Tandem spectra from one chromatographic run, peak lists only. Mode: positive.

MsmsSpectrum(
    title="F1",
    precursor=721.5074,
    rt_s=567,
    peakList={721.508: 999}
)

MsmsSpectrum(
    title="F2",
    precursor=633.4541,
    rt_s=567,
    peakList={633.456: 999}
)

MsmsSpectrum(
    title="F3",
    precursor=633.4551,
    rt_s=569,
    peakList={633.341: 11, 633.456: 999}
)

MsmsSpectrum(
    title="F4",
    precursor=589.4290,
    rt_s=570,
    peakList={589.348: 6, 589.428: 999}
)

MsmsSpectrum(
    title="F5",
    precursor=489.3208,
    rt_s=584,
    peakList={133.086: 57, 177.112: 110, 289.163: 45, 487.320: 43, 489.323: 999}
)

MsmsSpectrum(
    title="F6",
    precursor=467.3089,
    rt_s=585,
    peakList={467.308: 999}
)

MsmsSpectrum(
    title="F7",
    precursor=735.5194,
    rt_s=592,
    peakList={134.085: 49, 735.523: 999}
)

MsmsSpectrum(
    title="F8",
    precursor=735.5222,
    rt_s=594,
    peakList={735.523: 999}
)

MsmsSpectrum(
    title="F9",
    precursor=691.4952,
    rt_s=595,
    peakList={691.496: 999}
)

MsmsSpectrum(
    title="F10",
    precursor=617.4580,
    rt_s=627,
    peakList={617.459: 999}
)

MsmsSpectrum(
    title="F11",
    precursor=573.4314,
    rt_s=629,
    peakList={573.433: 999}
)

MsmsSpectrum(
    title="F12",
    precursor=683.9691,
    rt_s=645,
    peakList={133.084: 999, 144.076: 657, 166.088: 876, 177.109: 631, 377.210: 494}
)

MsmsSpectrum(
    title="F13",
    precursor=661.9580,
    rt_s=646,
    peakList={133.086: 999, 144.076: 924, 166.090: 658, 177.112: 749, 210.118: 317, 221.138: 320, 232.132: 341, 377.215: 462, 421.244: 309, 485.344: 328}
)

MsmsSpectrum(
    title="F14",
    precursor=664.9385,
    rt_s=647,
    peakList={144.077: 69, 166.090: 75, 221.139: 55, 664.941: 999}
)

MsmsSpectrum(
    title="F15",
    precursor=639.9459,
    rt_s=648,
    peakList={133.087: 999, 144.078: 622, 175.096: 312, 177.112: 567, 333.187: 320, 377.213: 427}
)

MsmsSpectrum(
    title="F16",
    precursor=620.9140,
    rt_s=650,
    peakList={133.090: 63, 144.076: 90, 177.111: 63, 377.219: 79, 620.911: 999}
)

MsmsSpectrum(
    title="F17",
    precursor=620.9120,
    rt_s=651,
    peakList={133.088: 84, 166.087: 87, 177.112: 54, 377.218: 47, 378.219: 51, 421.244: 50, 613.348: 56, 620.910: 999}
)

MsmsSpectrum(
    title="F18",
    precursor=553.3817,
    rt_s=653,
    peakList={173.153: 42, 387.277: 42, 553.382: 999}
)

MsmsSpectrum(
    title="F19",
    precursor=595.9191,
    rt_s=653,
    peakList={133.087: 999, 144.076: 582, 166.091: 348, 177.111: 924, 188.102: 397, 221.135: 394, 377.211: 420, 569.302: 388}
)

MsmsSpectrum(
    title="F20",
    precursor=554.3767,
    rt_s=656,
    peakList={133.085: 81, 144.075: 130, 166.092: 93, 333.190: 93, 499.354: 62, 525.291: 55, 554.373: 999}
)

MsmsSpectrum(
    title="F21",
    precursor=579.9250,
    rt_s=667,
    peakList={173.153: 999}
)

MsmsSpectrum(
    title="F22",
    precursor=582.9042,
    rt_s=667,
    peakList={582.402: 999, 582.903: 596}
)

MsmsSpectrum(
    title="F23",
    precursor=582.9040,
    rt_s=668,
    peakList={173.155: 49, 582.904: 999}
)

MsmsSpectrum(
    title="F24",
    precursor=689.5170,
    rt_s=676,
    peakList={687.492: 42, 689.516: 999}
)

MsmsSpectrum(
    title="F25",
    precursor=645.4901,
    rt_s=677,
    peakList={645.492: 999}
)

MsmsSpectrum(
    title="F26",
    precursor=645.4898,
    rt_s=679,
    peakList={643.477: 31, 645.490: 999}
)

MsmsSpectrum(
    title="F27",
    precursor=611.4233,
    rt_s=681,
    peakList={173.151: 31, 371.235: 52, 611.423: 999}
)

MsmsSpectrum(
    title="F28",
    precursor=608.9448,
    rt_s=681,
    peakList={115.113: 299, 117.091: 299, 173.152: 999, 175.130: 278}
)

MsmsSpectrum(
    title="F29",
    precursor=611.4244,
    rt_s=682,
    peakList={115.112: 21, 117.090: 19, 173.152: 53, 185.135: 25, 231.192: 19, 369.265: 15, 611.423: 999}
)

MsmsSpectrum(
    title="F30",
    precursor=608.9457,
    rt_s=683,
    peakList={115.111: 408, 117.092: 269, 173.155: 999, 174.159: 361, 185.133: 259, 311.223: 567, 369.259: 342}
)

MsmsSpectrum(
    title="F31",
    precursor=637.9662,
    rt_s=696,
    peakList={117.090: 717, 173.154: 999, 175.134: 308, 231.197: 310, 369.261: 353}
)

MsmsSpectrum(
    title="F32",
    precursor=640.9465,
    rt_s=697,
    peakList={173.153: 48, 369.259: 21, 640.946: 999}
)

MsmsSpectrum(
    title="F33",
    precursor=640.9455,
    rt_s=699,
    peakList={115.111: 30, 117.090: 29, 173.151: 34, 185.132: 20, 214.154: 21, 231.196: 23, 371.236: 25, 445.306: 27, 640.944: 999}
)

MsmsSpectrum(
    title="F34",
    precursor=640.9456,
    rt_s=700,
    peakList={115.111: 30, 117.092: 32, 173.152: 38, 174.154: 19, 231.195: 29, 311.212: 21, 640.946: 999}
)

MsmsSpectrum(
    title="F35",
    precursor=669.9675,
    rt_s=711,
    peakList={173.154: 44, 429.277: 33, 669.969: 999}
)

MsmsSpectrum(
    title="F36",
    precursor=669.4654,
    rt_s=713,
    peakList={115.111: 36, 173.154: 73, 369.260: 16, 371.234: 16, 372.245: 18, 669.466: 999}
)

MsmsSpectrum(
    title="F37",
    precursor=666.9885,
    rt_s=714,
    peakList={115.113: 534, 117.090: 159, 173.155: 999, 185.136: 265, 231.197: 468, 233.172: 223, 313.196: 159, 369.261: 175, 370.267: 161, 429.285: 220, 445.317: 217, 543.385: 174}
)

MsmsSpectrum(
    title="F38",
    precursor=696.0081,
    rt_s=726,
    peakList={173.154: 999, 174.156: 278, 231.194: 393, 445.309: 290}
)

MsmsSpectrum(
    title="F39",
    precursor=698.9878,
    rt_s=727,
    peakList={115.112: 48, 173.155: 130, 698.987: 999}
)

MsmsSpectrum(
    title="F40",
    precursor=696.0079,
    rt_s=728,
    peakList={115.111: 334, 173.153: 999, 185.133: 160, 231.194: 488, 371.236: 198, 429.281: 323}
)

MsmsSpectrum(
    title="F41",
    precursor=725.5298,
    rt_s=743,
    peakList={115.111: 649, 173.154: 999, 174.155: 553, 231.198: 806}
)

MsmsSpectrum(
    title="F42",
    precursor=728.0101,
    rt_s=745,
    peakList={115.112: 80, 173.155: 90, 728.008: 999}
)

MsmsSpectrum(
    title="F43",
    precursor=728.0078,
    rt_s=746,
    peakList={115.113: 58, 173.152: 124, 174.160: 45, 231.194: 48, 728.010: 999}
)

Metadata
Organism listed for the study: Homo sapiens
Mass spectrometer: maXis
Sample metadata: material: child mattress dust; health: no asthma
Title: Mattress Dust
